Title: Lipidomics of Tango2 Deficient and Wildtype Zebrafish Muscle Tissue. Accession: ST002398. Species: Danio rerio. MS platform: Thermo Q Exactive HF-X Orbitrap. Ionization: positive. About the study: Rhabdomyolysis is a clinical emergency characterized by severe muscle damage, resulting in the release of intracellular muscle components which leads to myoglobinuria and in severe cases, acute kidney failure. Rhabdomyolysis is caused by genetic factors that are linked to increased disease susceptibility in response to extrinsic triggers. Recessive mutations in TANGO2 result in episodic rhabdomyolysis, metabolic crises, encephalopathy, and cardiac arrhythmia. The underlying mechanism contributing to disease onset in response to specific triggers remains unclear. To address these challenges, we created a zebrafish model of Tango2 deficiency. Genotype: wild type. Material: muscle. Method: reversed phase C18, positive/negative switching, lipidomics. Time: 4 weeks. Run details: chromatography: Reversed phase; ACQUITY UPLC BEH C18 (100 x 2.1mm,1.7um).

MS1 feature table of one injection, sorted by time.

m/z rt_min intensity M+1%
407.3711 6.06 1.5e6 31
884.5810 6.08 8.2e6 59
637.4692 6.08 2.6e6 71
1256.9066 6.08 1.6e6 58
702.6228 6.10 5.0e6 -
663.4176 6.10 2.7e6 40
679.4125 6.10 1.7e6 47
552.4029 6.12 6.6e6 32
362.2986 6.12 1.6e6 49
351.2895 6.15 4.7e6 25
615.4557 6.15 2.6e6 57
578.4186 6.15 2.4e6 32
1212.8791 6.15 1.7e6 69
413.2664 6.17 1.9e6 25
665.5983 6.20 1.1e7 54
701.6193 6.20 1.0e7 -
681.6505 6.20 6.0e6 45
1168.8520 6.20 2.9e6 65
593.4424 6.20 2.2e6 63
631.3918 6.22 1.9e6 44
1124.8254 6.24 2.7e6 52
727.3034 6.27 9.1e6 54
743.2775 6.27 8.6e6 57
627.2748 6.27 2.5e6 53
711.3296 6.27 2.5e6 41
778.3743 6.27 2.5e6 60
749.3588 6.27 1.5e6 45
329.1903 6.29 3.1e6 23
1040.6413 6.29 1.8e6 69
643.3893 6.29 1.6e6 43
336.3261 6.31 1.1e7 26
723.5882 6.31 8.3e6 43
655.5664 6.31 7.9e6 45
637.5560 6.31 6.3e6 44
319.2996 6.31 5.7e6 24
798.5648 6.31 3.3e6 48
1080.7990 6.31 3.0e6 65
788.5740 6.31 2.3e6 54
342.3345 6.31 2.2e6 24
708.6116 6.31 1.8e6 45
713.5695 6.31 1.5e6 52
850.5960 6.34 2.5e7 54
860.5813 6.36 1.8e6 -
739.5814 6.36 1.4e6 40
681.5827 6.38 5.4e6 49
663.5715 6.38 3.9e6 55
1036.7730 6.38 3.1e6 62
365.3240 6.38 1.8e6 26
814.5899 6.38 1.7e6 47
734.6301 6.38 1.6e6 58
824.5806 6.41 4.1e6 51
898.5962 6.43 3.0e7 57
992.7450 6.43 4.7e6 65
645.6294 6.43 4.2e6 46
568.4289 6.45 1.4e7 42
551.4188 6.45 2.4e6 33
723.6014 6.45 2.3e6 57
784.5489 6.45 1.9e6 44
476.3654 6.45 1.8e6 -
992.4374 6.48 3.5e6 72
788.5417 6.50 1.4e6 50
549.4095 6.52 2.3e7 44
836.5808 6.52 5.9e6 56
948.7201 6.52 3.1e6 59
457.3450 6.52 1.6e6 -
427.2996 6.55 3.3e6 31
271.2056 6.55 1.7e6 -
347.2370 6.55 1.5e6 -
564.3964 6.57 2.0e7 -
547.3937 6.57 1.8e7 40
203.1432 6.57 1.3e7 17
473.3414 6.57 1.1e7 36
587.3859 6.57 5.9e6 41
485.3415 6.57 4.6e6 40
459.3257 6.57 4.2e6 31
361.2525 6.57 4.2e6 36
283.2056 6.57 3.9e6 18
349.2526 6.57 3.8e6 24
413.2840 6.57 3.5e6 37
215.1431 6.57 3.1e6 -
269.1900 6.57 3.1e6 18
571.4118 6.57 2.9e6 44
810.5639 6.57 2.9e6 -
211.1482 6.57 2.7e6 -
335.2369 6.57 2.6e6 28
217.1587 6.57 2.2e6 -
209.1325 6.57 2.1e6 -
1516.6214 6.57 2.1e6 99
295.2055 6.57 2.0e6 -
808.5489 6.57 1.8e6 59
265.1951 6.57 1.7e6 -
419.2947 6.57 1.6e6 -
455.3319 6.57 1.6e6 -
225.1638 6.57 1.4e6 -
900.6081 6.59 1.0e7 50
904.6935 6.59 3.5e6 54
876.6097 6.59 3.0e6 44
218.8910 6.59 1.8e6 -
1039.3670 6.62 7.3e6 69
1017.3855 6.62 3.4e6 76
1090.4376 6.62 2.5e6 75
973.3958 6.62 2.3e6 62
1056.3464 6.62 2.3e6 41
1075.4380 6.62 1.6e6 -
1076.4380 6.64 2.7e6 58
1061.4227 6.64 1.8e6 69
340.3210 6.67 1.7e7 23
283.2632 6.67 6.0e6 19
449.8017 6.67 4.6e6 55
860.6676 6.67 3.7e6 52
748.4911 6.67 2.2e6 46
715.5294 6.67 1.7e6 -
669.5816 6.67 1.5e6 50
874.5961 6.69 6.3e6 58
816.6409 6.73 2.6e6 47
830.5916 6.76 2.8e6 48
812.5805 6.78 4.0e6 49
774.5074 6.80 1.1e7 50
307.3108 6.80 1.9e6 20
503.8872 6.80 1.6e6 79
772.6150 6.83 3.2e6 43
525.4786 6.83 1.8e6 40
838.5963 6.85 3.9e6 60
850.5964 6.88 1.6e7 53
856.6065 6.88 2.8e6 68
425.8016 6.88 2.3e6 58
728.5887 6.93 2.2e6 42
1006.7681 6.95 1.5e6 -
1246.5327 6.97 5.7e6 88
838.5591 7.02 3.3e6 48
441.2978 7.02 2.9e6 -
820.5496 7.02 1.6e6 47
684.5632 7.02 1.6e6 46
826.5964 7.04 2.1e7 51
894.6667 7.04 1.5e6 133
750.5073 7.07 5.0e6 52
327.2531 7.07 2.6e6 22
790.5597 7.12 2.3e6 42
765.4626 7.12 1.5e6 44
852.6117 7.14 2.8e7 51
800.5231 7.21 2.9e7 53
933.6955 7.26 2.0e6 -
812.5802 7.28 8.2e6 49
700.4916 7.28 2.2e6 44
878.6277 7.28 2.2e6 47
571.4122 7.28 2.1e6 52
1420.5469 7.28 1.8e6 -
860.6034 7.28 1.4e6 64
784.5511 7.30 7.4e6 46
412.3057 7.30 4.4e6 45
643.5292 7.30 3.1e6 52
886.6182 7.30 2.4e6 -
489.4285 7.30 1.8e6 31
473.4546 7.30 1.6e6 -
565.4039 7.33 3.3e7 43
385.2738 7.33 1.5e7 32
564.3965 7.33 8.7e6 -
683.5982 7.33 8.6e6 42
838.5964 7.33 8.3e6 53
884.5435 7.33 4.8e6 52
867.5175 7.33 4.2e6 56
901.6143 7.33 3.6e6 55
363.2681 7.33 3.0e6 33
218.8867 7.33 2.9e6 -
889.4988 7.33 2.3e6 72
816.6061 7.33 2.2e6 50
419.3157 7.33 2.2e6 27
736.6473 7.33 2.2e6 -
877.6158 7.33 1.5e6 -
1421.0489 7.33 1.4e6 -
810.5644 7.35 9.2e6 48
669.5455 7.35 3.6e6 -
788.5216 7.35 3.5e6 47
808.5489 7.35 2.1e6 48
269.2668 7.35 2.0e6 -
953.3773 7.35 2.0e6 -
451.3758 7.35 1.6e6 -
798.5047 7.37 5.4e6 59
587.3864 7.37 3.4e6 37
385.3768 7.37 2.9e6 33
435.4027 7.37 2.8e6 26
680.6843 7.37 2.7e6 -
360.3237 7.39 2.1e7 20
296.2947 7.39 8.7e6 21
218.8906 7.39 3.3e6 -
296.3314 7.39 2.7e6 -
320.3316 7.39 2.2e6 -
606.4492 7.39 2.1e6 47
678.5336 7.39 2.0e6 -
1553.0467 7.39 1.9e6 47
265.2525 7.39 1.6e6 -
836.5808 7.39 1.4e6 59
681.6842 7.42 3.2e7 49
303.3046 7.42 3.1e7 23
343.3490 7.42 2.5e7 -
282.2792 7.42 1.2e7 20
268.2635 7.42 1.1e7 -
254.2479 7.42 8.0e6 17
226.2166 7.42 6.1e6 14
312.3261 7.42 5.6e6 25
212.2011 7.42 4.8e6 17
1246.5333 7.42 3.6e6 81
1608.8144 7.42 3.0e6 130
1296.7505 7.42 2.9e6 76
782.5318 7.42 2.8e6 41
708.4960 7.42 2.7e6 37
442.4255 7.42 1.8e6 -
796.5484 7.42 1.5e6 -
580.4342 7.46 2.0e6 -
1019.4688 7.46 1.4e6 -
625.4100 7.48 1.2e7 37
642.4372 7.48 4.1e6 43
637.3056 7.48 4.1e6 39
764.5228 7.51 1.1e7 46
981.3982 7.51 5.2e6 68
751.6197 7.53 6.5e6 54
997.3722 7.53 5.0e6 68
1293.4575 7.53 2.2e6 111
1018.4671 7.55 2.3e6 -
1309.4362 7.55 1.9e6 94
1330.5344 7.55 1.8e6 85
1032.4690 7.55 1.8e6 62
549.4098 7.55 1.7e6 47
1011.0846 7.55 1.4e6 -
623.3862 7.62 6.0e6 45
848.5207 7.62 3.4e6 57
326.3417 7.62 1.6e6 -
812.5233 7.62 1.5e6 65
568.4279 7.69 2.4e6 41
554.4409 7.69 1.9e6 35
553.8952 7.72 7.3e6 71
1500.6255 7.72 2.8e6 100
738.5069 7.72 2.6e6 48
651.3815 7.72 2.0e6 47
810.5415 7.74 5.9e6 49
1106.7831 7.74 5.9e6 71
768.5541 7.74 2.5e6 54
368.2349 7.74 2.1e6 28
530.3760 7.74 1.7e6 37
814.5380 7.76 7.6e6 50
892.5839 7.76 2.1e6 64
807.5388 7.76 1.5e6 -
826.5949 7.79 1.4e7 53
751.6201 7.79 6.3e6 56
413.8015 7.79 2.1e6 43
765.4470 7.79 1.5e6 38
824.5203 7.81 1.8e7 50
808.5469 7.81 6.5e6 54
840.4950 7.81 3.7e6 53
794.5698 7.81 1.9e6 61
501.3899 7.81 1.6e6 -
621.4878 7.83 2.0e6 45
852.6116 7.86 2.0e7 56
426.8094 7.86 3.1e6 42
726.5068 7.88 1.4e7 47
784.4917 7.88 6.8e6 51
643.4725 7.88 3.1e6 53
714.5066 7.88 3.0e6 49
844.5493 7.88 1.8e6 -
676.4930 7.88 1.5e6 -
218.8893 7.92 2.9e6 -
1580.0677 7.92 2.2e6 99
843.4731 7.92 1.7e6 -
281.0512 7.92 1.4e6 -
755.5322 7.92 1.4e6 -
784.5465 7.97 3.0e7 45
816.4953 7.97 1.5e7 54
741.4478 7.97 5.0e6 54
218.8853 7.97 4.1e6 -
1870.5065 7.97 3.0e6 -
774.5046 7.97 2.8e6 49
987.4542 7.97 1.8e6 71
385.2737 7.97 1.8e6 -
878.6287 7.97 1.7e6 -
874.5363 7.99 2.8e7 56
1556.0703 7.99 2.4e7 89
1630.0871 7.99 1.3e7 113
890.5084 7.99 6.3e6 55
868.5842 7.99 5.5e6 55
815.4643 7.99 2.4e6 -
500.3138 7.99 2.3e6 -
518.3242 7.99 2.0e6 -
387.2894 7.99 1.9e6 -
1562.0796 7.99 1.7e6 -
1530.0525 7.99 1.7e6 112
869.5299 7.99 1.7e6 -
665.4328 8.01 2.1e7 48
858.5626 8.01 1.1e7 56
687.4145 8.01 4.1e6 48
609.3698 8.01 3.6e6 37
820.5475 8.01 3.3e6 73
1704.1019 8.01 2.2e6 119
774.5644 8.01 2.1e6 38
625.3652 8.04 1.1e7 36
591.3604 8.04 6.0e6 36
788.5220 8.04 2.6e6 -
535.2968 8.04 2.5e6 -
866.5914 8.04 1.7e6 -
723.4848 8.04 1.7e6 67
760.4918 8.06 2.0e7 44
619.4725 8.06 1.0e7 45
719.3839 8.06 5.4e6 36
698.4536 8.06 3.6e6 53
569.3024 8.06 3.4e6 38
657.5933 8.06 3.0e6 49
855.6313 8.06 1.8e6 -
725.4682 8.06 1.8e6 -
432.1255 8.06 1.5e6 -
702.5074 8.08 8.2e6 57
703.4126 8.08 6.3e6 49
739.4809 8.08 4.5e6 31
840.6125 8.08 2.7e6 -
754.4817 8.08 1.9e6 -
782.4730 8.08 1.8e6 57
832.5489 8.11 1.7e7 57
639.5825 8.11 4.7e6 -
693.4262 8.11 2.4e6 -
837.6205 8.11 2.4e6 -
695.9854 8.11 1.8e6 -
1034.7984 8.11 1.7e6 63
311.2943 8.13 4.5e6 26
340.3576 8.13 3.1e6 -
368.3524 8.15 1.3e7 30
844.5861 8.15 5.7e6 49
665.3968 8.15 2.6e6 50
1500.6273 8.15 2.0e6 87
1606.0842 8.17 6.0e6 96
537.2773 8.17 3.7e6 23
481.2135 8.17 1.6e6 -
1652.4463 8.17 1.6e6 -
335.1308 8.17 1.5e6 -
649.4016 8.20 2.4e7 48
593.3399 8.20 5.9e6 39
791.4598 8.20 4.6e6 60
717.4249 8.20 2.7e6 54
1355.3717 8.20 2.5e6 -
671.3850 8.20 1.6e6 -
800.5763 8.20 1.5e6 -
838.5952 8.20 1.4e6 -
834.5611 8.22 2.3e7 51
866.5106 8.22 1.4e7 53
1656.1008 8.22 1.2e7 99
736.4908 8.22 7.9e6 -
595.4729 8.22 5.7e6 37
840.5511 8.22 4.5e6 63
1632.0999 8.22 4.1e6 77
1638.0510 8.22 2.7e6 115
677.4311 8.22 2.5e6 51
648.5034 8.22 1.8e6 -
1580.0668 8.22 1.5e6 99
621.3691 8.22 1.5e6 -
1037.4690 8.22 1.5e6 71
663.4168 8.22 1.4e6 -
1868.5089 8.22 1.4e6 -
826.5367 8.24 1.2e7 53
832.4898 8.24 6.1e6 48
842.5098 8.24 3.0e6 45
733.4013 8.24 2.8e6 49
902.4955 8.24 1.9e6 -
985.2765 8.24 1.7e6 -
808.5482 8.26 2.3e7 50
880.5136 8.26 1.5e7 59
812.5804 8.26 1.3e7 50
736.5279 8.26 1.0e7 48
1251.4662 8.26 4.7e6 85
671.5598 8.26 4.6e6 46
774.5046 8.26 4.1e6 39
712.4702 8.26 3.2e6 51
852.6086 8.26 2.8e6 -
774.5440 8.26 2.6e6 -
978.7594 8.26 2.0e6 76
1271.5639 8.26 1.9e6 -
710.5130 8.26 1.6e6 -
726.5062 8.29 1.3e7 39
639.3814 8.29 4.4e6 42
1272.5648 8.29 2.9e6 88
1235.4920 8.29 2.4e6 99
605.4176 8.29 2.3e6 -
612.4656 8.29 1.7e6 -
445.3677 8.29 1.7e6 -
630.4765 8.31 5.1e6 34
838.5599 8.31 3.4e6 52
600.4639 8.31 1.7e6 -
479.4820 8.31 1.5e6 -
762.5432 8.33 2.8e7 52
623.3861 8.33 8.2e6 51
701.4303 8.33 5.1e6 52
664.4904 8.33 5.0e6 35
1428.3907 8.33 4.7e6 -
1502.4097 8.33 3.5e6 -
1034.7982 8.33 2.0e6 -
853.6129 8.33 1.6e6 -
866.5697 8.35 1.7e7 63
788.5593 8.35 7.0e6 48
739.5068 8.35 4.3e6 -
737.4985 8.35 4.2e6 43
696.4756 8.35 3.3e6 49
567.3237 8.35 2.8e6 37
1871.5058 8.35 2.3e6 80
511.2611 8.35 1.7e6 -
